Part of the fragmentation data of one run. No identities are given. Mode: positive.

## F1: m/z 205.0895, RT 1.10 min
115.055|45,
117.058|33,
118.066|100,
130.066|25,
132.083|17,
142.065|45,
143.074|73,
144.080|33,
146.060|55,
170.062|16

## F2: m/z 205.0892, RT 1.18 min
115.055|47,
117.060|26,
118.066|100,
130.066|22,
132.081|24,
142.066|34,
143.074|58,
144.079|32,
146.060|62,
170.062|18

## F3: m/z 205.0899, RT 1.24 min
115.055|45,
117.058|37,
118.065|100,
130.066|22,
132.081|17,
142.064|29,
143.073|58,
144.080|32,
146.060|57,
170.061|19

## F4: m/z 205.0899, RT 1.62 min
115.054|50,
117.059|32,
118.066|100,
130.065|25,
132.081|28,
142.065|35,
143.073|70,
144.080|38,
146.061|57,
170.060|20

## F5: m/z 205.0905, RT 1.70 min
115.054|52,
117.059|30,
118.065|100,
130.065|27,
132.080|26,
142.066|30,
143.073|71,
144.079|39,
146.060|67,
170.061|24

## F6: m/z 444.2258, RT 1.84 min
130.049|13,
136.073|5,
147.077|26,
173.128|24,
188.071|9,
227.104|17,
244.130|100,
245.133|11

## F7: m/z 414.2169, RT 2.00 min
130.050|10,
143.116|7,
147.077|25,
183.147|9,
197.129|7,
211.146|6,
227.104|15,
244.131|100,
245.135|7,
316.184|5

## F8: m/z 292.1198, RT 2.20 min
118.065|21,
130.068|12,
132.083|14,
136.078|15,
144.082|20,
146.061|78,
159.094|15,
170.058|13,
188.072|100,
189.076|16

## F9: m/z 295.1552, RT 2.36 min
91.053|35,
92.056|2,
107.049|6,
109.063|3,
118.066|5,
119.049|50,
120.055|6,
136.076|100,
137.077|7

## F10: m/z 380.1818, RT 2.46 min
147.077|10,
183.128|19,
200.151|15,
213.090|14,
227.113|14,
255.110|22,
272.137|100,
273.140|18,
315.177|58,
375.183|33

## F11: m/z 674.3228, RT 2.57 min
147.077|7,
227.104|5,
233.130|13,
244.131|100,
245.133|10,
261.126|6,
268.165|4,
407.194|4,
504.247|6

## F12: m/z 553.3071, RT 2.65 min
130.051|3,
147.077|14,
169.135|3,
183.149|11,
211.146|19,
212.148|3,
227.104|7,
244.131|100,
245.134|10,
310.214|3

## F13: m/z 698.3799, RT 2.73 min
183.150|33,
211.146|43,
217.119|76,
268.166|26,
294.181|18,
312.193|100,
313.195|17,
318.167|43,
383.231|17,
528.303|37

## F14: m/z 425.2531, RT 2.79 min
136.076|100,
169.133|41,
181.097|23,
183.149|30,
197.128|33,
211.145|62,
212.148|31,
215.141|24,
242.153|17,
243.136|18

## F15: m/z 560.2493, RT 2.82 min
120.082|8,
141.103|16,
169.097|17,
217.133|7,
227.105|2,
245.116|100,
246.119|12,
298.156|4,
316.166|6,
392.185|5

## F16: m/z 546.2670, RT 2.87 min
136.076|9,
143.116|6,
233.130|100,
234.132|16,
261.125|40,
262.126|7,
268.163|7,
279.135|17,
280.134|4,
376.186|7

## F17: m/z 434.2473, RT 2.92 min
129.102|47,
147.076|35,
216.135|33,
244.131|100,
245.132|20,
256.167|20,
263.140|19,
297.194|25,
315.205|18,
369.247|20

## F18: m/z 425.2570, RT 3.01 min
116.071|19,
169.135|92,
183.150|69,
184.154|10,
197.129|50,
211.146|100,
212.148|17,
215.141|19,
310.215|12,
312.193|10

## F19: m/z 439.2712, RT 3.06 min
98.059|2,
126.055|3,
183.150|12,
195.114|2,
211.145|7,
229.156|100,
230.159|14,
326.209|62,
327.213|11

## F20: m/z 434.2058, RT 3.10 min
110.072|97,
129.103|78,
176.120|40,
221.141|25,
226.121|24,
235.122|22,
244.129|21,
251.152|26,
263.140|100,
355.165|20

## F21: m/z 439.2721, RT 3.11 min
98.059|3,
126.056|4,
183.150|18,
195.113|3,
211.145|14,
229.156|100,
230.158|12,
326.209|64,
327.211|12

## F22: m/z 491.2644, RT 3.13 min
136.076|22,
137.080|2,
183.150|2,
229.156|100,
230.158|13,
235.145|12,
244.132|3,
245.130|10,
246.133|3

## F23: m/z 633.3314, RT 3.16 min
183.150|77,
211.146|95,
242.151|32,
292.131|100,
293.117|78,
310.141|83,
324.231|20,
339.204|85,
452.286|20,
520.278|48

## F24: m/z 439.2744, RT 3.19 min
98.058|2,
126.056|4,
183.150|29,
184.154|3,
211.145|26,
212.147|5,
229.156|100,
230.159|11,
326.209|64,
327.212|10

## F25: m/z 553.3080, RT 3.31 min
141.101|4,
155.118|5,
183.119|3,
200.141|21,
201.137|4,
228.133|6,
229.156|100,
230.159|11,
326.208|100,
327.213|20

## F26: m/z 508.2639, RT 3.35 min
136.077|40,
155.082|21,
183.148|30,
217.136|39,
229.156|100,
230.158|18,
244.166|42,
252.135|20,
337.226|51,
365.220|29

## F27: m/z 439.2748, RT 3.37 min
116.071|12,
183.149|94,
184.153|10,
211.146|100,
212.148|16,
229.155|46,
230.158|6,
324.229|9,
326.208|24,
327.211|5

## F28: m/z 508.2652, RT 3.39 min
136.076|56,
155.082|17,
183.149|22,
217.135|23,
229.155|100,
230.158|18,
244.166|35,
252.135|18,
337.225|37,
365.219|15

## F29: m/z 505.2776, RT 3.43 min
136.076|60,
155.083|38,
183.149|42,
217.134|41,
229.154|100,
233.128|27,
244.167|81,
252.135|37,
337.224|87,
365.218|32

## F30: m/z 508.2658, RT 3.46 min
136.076|44,
155.082|45,
183.149|40,
217.135|51,
233.130|27,
244.167|90,
252.136|37,
261.125|22,
337.225|100,
365.219|43

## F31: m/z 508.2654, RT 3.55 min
136.076|40,
155.082|39,
183.149|31,
217.135|48,
233.130|28,
244.166|94,
252.136|37,
261.125|24,
337.225|100,
365.218|44

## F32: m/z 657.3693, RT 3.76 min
171.150|6,
195.114|2,
197.129|3,
199.145|14,
263.141|57,
264.143|9,
296.196|3,
360.193|100,
361.196|17,
362.197|3

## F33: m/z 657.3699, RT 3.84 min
169.133|2,
171.150|5,
197.129|3,
199.145|12,
263.141|56,
264.145|8,
298.211|2,
360.193|100,
361.195|23,
459.258|3

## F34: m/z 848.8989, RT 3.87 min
226.123|7,
244.131|38,
245.127|8,
263.139|7,
341.184|100,
342.185|18,
363.173|5,
474.210|16,
488.248|5,
684.349|14

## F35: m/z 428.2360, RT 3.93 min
169.134|35,
171.115|30,
197.130|42,
199.110|54,
263.141|52,
280.168|21,
296.197|44,
298.178|100,
369.251|19,
397.245|53

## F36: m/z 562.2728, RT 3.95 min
120.081|33,
129.104|15,
169.135|16,
217.137|20,
226.156|33,
263.140|100,
264.145|20,
326.169|29,
373.222|16,
536.286|20

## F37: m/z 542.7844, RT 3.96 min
169.134|14,
197.127|29,
230.114|26,
263.140|100,
264.142|12,
296.197|16,
298.178|12,
331.161|9,
360.193|40,
361.198|9

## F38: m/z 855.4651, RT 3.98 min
263.140|28,
296.198|9,
298.179|24,
360.194|100,
361.196|17,
397.246|41,
398.246|9,
468.319|7,
496.313|24,
497.317|7

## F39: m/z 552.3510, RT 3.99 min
183.150|24,
184.154|3,
211.145|36,
212.148|5,
229.156|100,
230.159|12,
306.219|4,
324.230|7,
342.239|3

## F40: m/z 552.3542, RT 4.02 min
183.150|21,
184.152|3,
211.146|35,
212.149|4,
229.157|100,
230.159|10,
306.218|3,
324.229|7,
342.239|2,
439.294|2

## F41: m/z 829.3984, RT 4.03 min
226.121|19,
244.131|38,
323.172|10,
341.183|100,
342.186|16,
395.229|10,
406.208|9,
434.203|23,
526.268|11,
673.338|12

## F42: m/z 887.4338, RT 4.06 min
183.150|20,
233.130|18,
252.135|19,
261.126|23,
263.141|17,
337.225|84,
365.220|100,
366.222|22,
480.282|100,
481.284|26

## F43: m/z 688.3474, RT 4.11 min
155.082|17,
169.134|100,
170.136|13,
197.128|24,
241.081|13,
338.135|73,
409.209|54,
410.227|14,
437.204|47,
438.207|15

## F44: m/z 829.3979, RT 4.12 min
226.121|21,
244.130|41,
323.174|9,
341.184|100,
342.184|19,
395.229|11,
434.205|24,
526.270|13,
531.254|9,
673.340|12

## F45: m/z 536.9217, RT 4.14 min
120.081|23,
129.102|34,
136.076|24,
169.135|34,
217.136|37,
226.156|58,
240.134|19,
245.129|26,
263.141|100,
389.196|21

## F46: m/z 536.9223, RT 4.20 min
129.103|32,
169.134|41,
197.131|17,
217.136|26,
226.156|60,
245.131|21,
263.141|100,
264.144|18,
326.169|20,
389.191|25

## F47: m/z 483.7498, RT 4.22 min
169.133|79,
197.129|59,
263.140|100,
264.142|18,
296.198|85,
310.141|33,
360.193|41,
381.213|25,
395.264|35,
409.209|24

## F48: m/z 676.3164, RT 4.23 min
169.132|8,
201.105|6,
217.134|13,
226.155|23,
245.129|9,
263.141|100,
264.143|15,
326.174|8,
376.170|13,
389.216|11

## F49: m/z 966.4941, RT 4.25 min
169.134|4,
263.141|20,
310.141|4,
360.195|100,
361.196|15,
381.213|6,
409.209|16,
480.281|4,
508.278|19,
509.280|4

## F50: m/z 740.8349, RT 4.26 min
120.082|7,
185.090|7,
189.090|7,
217.135|17,
226.155|21,
233.098|10,
245.129|11,
263.140|100,
264.146|19,
389.215|8

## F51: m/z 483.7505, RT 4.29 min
169.134|48,
197.128|53,
263.141|100,
296.199|69,
310.140|22,
360.192|30,
381.213|23,
393.251|16,
395.266|26,
409.209|29

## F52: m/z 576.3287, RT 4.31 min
183.149|39,
231.173|39,
331.196|40,
342.205|58,
356.203|35,
390.730|100,
391.230|50,
404.730|88,
405.231|46,
410.249|43

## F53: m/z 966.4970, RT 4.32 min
169.134|4,
263.140|19,
360.193|100,
361.196|19,
381.216|6,
409.210|19,
480.282|5,
508.277|23,
509.280|4,
607.346|5

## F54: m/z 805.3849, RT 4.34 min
129.105|10,
169.137|8,
209.095|9,
226.153|23,
263.140|100,
264.146|10,
326.174|10,
371.179|9,
389.187|17,
633.319|8

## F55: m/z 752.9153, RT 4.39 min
126.056|5,
183.151|5,
211.144|5,
263.141|73,
264.145|13,
308.196|5,
360.193|100,
361.197|19,
409.246|5,
638.353|5

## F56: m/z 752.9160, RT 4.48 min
183.149|3,
195.114|3,
211.145|4,
263.141|54,
264.144|10,
308.199|5,
360.194|100,
361.196|18,
409.243|3,
638.353|5

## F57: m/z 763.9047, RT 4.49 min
183.149|16,
211.145|12,
263.141|65,
264.143|9,
308.197|6,
360.193|100,
361.196|22,
707.392|22,
707.898|14,
708.399|8

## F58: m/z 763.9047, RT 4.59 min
183.148|14,
211.145|15,
263.140|55,
264.143|8,
308.195|6,
360.193|100,
361.194|25,
707.393|13,
707.903|13,
708.395|7

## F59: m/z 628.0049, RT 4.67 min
136.076|87,
169.134|42,
181.097|55,
197.130|25,
231.172|35,
258.100|24,
275.103|31,
292.131|100,
293.127|16,
421.173|32

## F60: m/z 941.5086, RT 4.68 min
136.076|37,
169.134|18,
181.099|25,
197.128|16,
211.146|19,
292.131|100,
293.130|16,
421.172|74,
422.173|23,
441.305|36

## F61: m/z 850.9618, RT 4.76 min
169.135|94,
183.150|38,
211.145|36,
231.173|50,
338.136|76,
409.209|66,
437.204|100,
438.209|24,
441.306|28,
550.288|25

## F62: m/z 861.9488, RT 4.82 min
169.134|80,
183.151|28,
211.146|33,
231.173|51,
338.136|61,
409.209|52,
437.204|100,
438.208|24,
441.307|30,
649.819|26

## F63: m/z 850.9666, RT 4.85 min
169.134|47,
211.146|27,
231.172|40,
324.230|23,
338.136|52,
409.208|57,
437.204|100,
438.207|22,
441.308|29,
550.287|27

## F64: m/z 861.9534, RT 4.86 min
169.134|100,
183.149|31,
211.145|35,
231.173|56,
338.134|80,
409.209|72,
437.205|97,
438.205|31,
441.305|42,
550.288|32

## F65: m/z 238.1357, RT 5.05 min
109.065|11,
119.087|5,
121.087|8,
135.103|6,
136.112|29,
148.076|30,
150.127|5,
178.123|100,
179.124|10

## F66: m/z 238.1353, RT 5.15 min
109.065|12,
119.086|9,
121.088|8,
136.112|37,
148.076|28,
149.080|5,
150.129|6,
178.124|100,
179.128|12

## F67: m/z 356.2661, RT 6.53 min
96.081|11,
124.075|4,
142.086|34,
143.086|3,
310.275|100,
311.278|24,
312.279|3

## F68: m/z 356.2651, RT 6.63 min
96.081|12,
98.057|3,
124.074|3,
142.086|25,
143.090|3,
188.093|4,
310.275|100,
311.279|27

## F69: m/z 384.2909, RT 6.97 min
124.110|17,
152.105|11,
170.118|42,
171.118|5,
198.113|8,
223.074|7,
251.076|6,
336.289|7,
338.305|100,
339.307|20

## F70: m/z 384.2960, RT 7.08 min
105.070|4,
124.111|14,
133.066|35,
152.107|15,
170.117|27,
198.113|13,
223.078|4,
338.307|100,
339.310|26,
340.311|4

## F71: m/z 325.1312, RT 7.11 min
152.063|20,
167.086|94,
177.070|37,
178.078|67,
179.084|54,
194.072|24,
195.081|100,
205.069|72,
223.076|82,
233.063|27

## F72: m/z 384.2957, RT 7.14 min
124.112|12,
133.065|17,
152.107|16,
170.117|26,
171.120|4,
198.113|16,
216.125|6,
223.080|5,
338.306|100,
339.309|26

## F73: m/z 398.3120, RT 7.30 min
98.058|5,
138.128|15,
166.123|5,
184.134|50,
185.138|5,
212.126|8,
230.141|5,
284.261|4,
352.322|100,
353.325|24

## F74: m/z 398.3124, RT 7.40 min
98.058|4,
128.070|4,
138.128|12,
156.066|4,
166.124|4,
184.135|28,
212.130|5,
230.140|4,
352.323|100,
353.325|25

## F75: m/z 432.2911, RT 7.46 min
120.081|4,
172.112|17,
200.107|19,
201.110|3,
218.119|46,
219.122|7,
246.113|9,
264.124|5,
386.306|100,
387.308|29

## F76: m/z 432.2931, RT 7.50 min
91.052|3,
172.112|16,
200.108|12,
218.119|46,
219.123|8,
246.114|9,
264.123|4,
386.306|100,
387.307|31,
388.312|3

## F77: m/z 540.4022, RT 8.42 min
102.091|7,
123.115|3,
283.265|38,
284.271|8,
340.322|100,
341.326|23,
366.335|3

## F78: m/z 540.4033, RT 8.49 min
102.092|5,
283.266|33,
284.268|8,
340.323|100,
341.324|23,
366.334|5

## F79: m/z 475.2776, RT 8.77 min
175.015|2,
251.048|96,
252.052|9,
307.110|100,
308.114|13,
309.119|4,
363.173|64,
364.176|16,
365.182|2

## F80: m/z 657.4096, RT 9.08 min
163.112|19,
219.174|16,
259.170|100,
260.176|22,
267.124|81,
323.185|92,
324.187|18,
415.175|23,
471.238|18,
527.298|22

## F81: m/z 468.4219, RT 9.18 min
102.091|6,
311.295|75,
312.299|9,
328.321|14,
329.327|4,
368.354|100,
369.356|25,
370.359|5

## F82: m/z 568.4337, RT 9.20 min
102.091|5,
123.118|5,
311.296|39,
312.300|10,
328.324|4,
368.353|100,
369.355|22,
370.361|2,
394.368|5,
395.366|2

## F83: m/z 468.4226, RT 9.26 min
102.090|8,
311.294|68,
312.298|20,
313.296|2,
328.319|13,
329.325|5,
368.352|100,
369.354|22,
370.355|4,
412.379|3

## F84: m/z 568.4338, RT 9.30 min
102.090|4,
123.118|6,
311.294|38,
312.299|6,
368.353|100,
369.356|21,
370.361|3,
394.370|5,
395.367|2

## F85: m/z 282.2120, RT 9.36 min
134.096|100,
135.099|6,
210.128|16,
211.136|24,
212.137|5

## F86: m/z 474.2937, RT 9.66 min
250.064|31,
251.065|3,
306.127|54,
307.127|12,
362.188|100,
363.189|28,
364.186|3,
418.249|12,
419.257|3

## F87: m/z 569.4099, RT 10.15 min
157.101|25,
219.175|22,
251.143|21,
252.146|6,
307.206|34,
308.210|6,
363.267|100,
364.270|27,
513.373|10,
567.367|16

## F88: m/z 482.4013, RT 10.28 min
138.126|16,
156.067|6,
166.124|5,
184.134|26,
212.129|6,
230.133|9,
368.351|6,
436.414|100,
437.420|26,
438.427|7

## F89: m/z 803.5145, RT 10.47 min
301.142|11,
413.268|100,
414.269|22,
415.271|3

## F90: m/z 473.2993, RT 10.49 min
249.067|24,
250.075|4,
305.132|53,
306.135|13,
361.194|100,
362.196|28,
363.201|5,
417.258|12,
418.256|3

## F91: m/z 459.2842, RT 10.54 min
147.118|5,
159.021|2,
235.053|80,
236.057|8,
291.115|100,
292.120|18,
347.178|91,
348.182|19,
349.182|2,
403.244|2

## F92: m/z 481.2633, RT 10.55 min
138.129|24,
184.133|30,
212.128|13,
436.416|100,
437.419|27

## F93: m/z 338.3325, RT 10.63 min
97.068|46,
107.085|54,
111.081|43,
121.102|67,
135.117|63,
149.132|49,
163.148|55,
296.331|100,
303.305|73,
321.316|63

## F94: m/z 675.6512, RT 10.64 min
135.117|4,
226.218|4,
240.232|4,
282.280|5,
303.305|27,
304.309|6,
321.316|39,
322.320|8,
338.343|100,
339.346|28

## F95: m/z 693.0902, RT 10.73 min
188.143|27,
223.064|20,
234.151|100,
235.151|24,
299.057|30,
301.055|27,
402.991|23,
420.991|24

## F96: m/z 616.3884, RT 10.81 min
112.113|15,
158.118|100,
159.122|8,
540.014|4

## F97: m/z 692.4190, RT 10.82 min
188.143|20,
234.149|100,
235.152|15

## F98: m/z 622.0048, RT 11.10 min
289.944|17,
331.958|16,
393.975|29,
413.972|23,
455.985|19,
475.993|26,
477.986|46,
540.005|100,
558.017|37

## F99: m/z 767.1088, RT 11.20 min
225.056|66,
299.063|64,
355.068|65,
357.068|100,
400.984|74,
401.983|85,
402.985|94,
418.998|74,
420.994|100,
491.056|60

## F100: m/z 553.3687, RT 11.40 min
263.199|5,
312.175|3,
313.183|100,
314.186|18,
315.181|6

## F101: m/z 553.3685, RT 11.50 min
263.201|5,
312.177|4,
313.182|100,
314.184|24,
315.177|7,
550.627|5,
551.376|4

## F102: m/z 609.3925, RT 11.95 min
369.210|57,
441.233|100

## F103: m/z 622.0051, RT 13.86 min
289.946|13,
331.953|17,
393.971|26,
413.975|18,
415.972|14,
455.987|20,
475.991|23,
477.988|42,
540.006|100,
558.017|23

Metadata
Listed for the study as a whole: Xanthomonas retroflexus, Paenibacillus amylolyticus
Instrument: microTOF LC
Study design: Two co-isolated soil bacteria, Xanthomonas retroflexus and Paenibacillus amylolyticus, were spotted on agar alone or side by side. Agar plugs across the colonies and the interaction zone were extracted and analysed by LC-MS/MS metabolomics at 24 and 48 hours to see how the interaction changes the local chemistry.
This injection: medium: 50% tryptic soy agar; extract: pooled methanol, butanol and ethyl acetate; time: 24 h
Data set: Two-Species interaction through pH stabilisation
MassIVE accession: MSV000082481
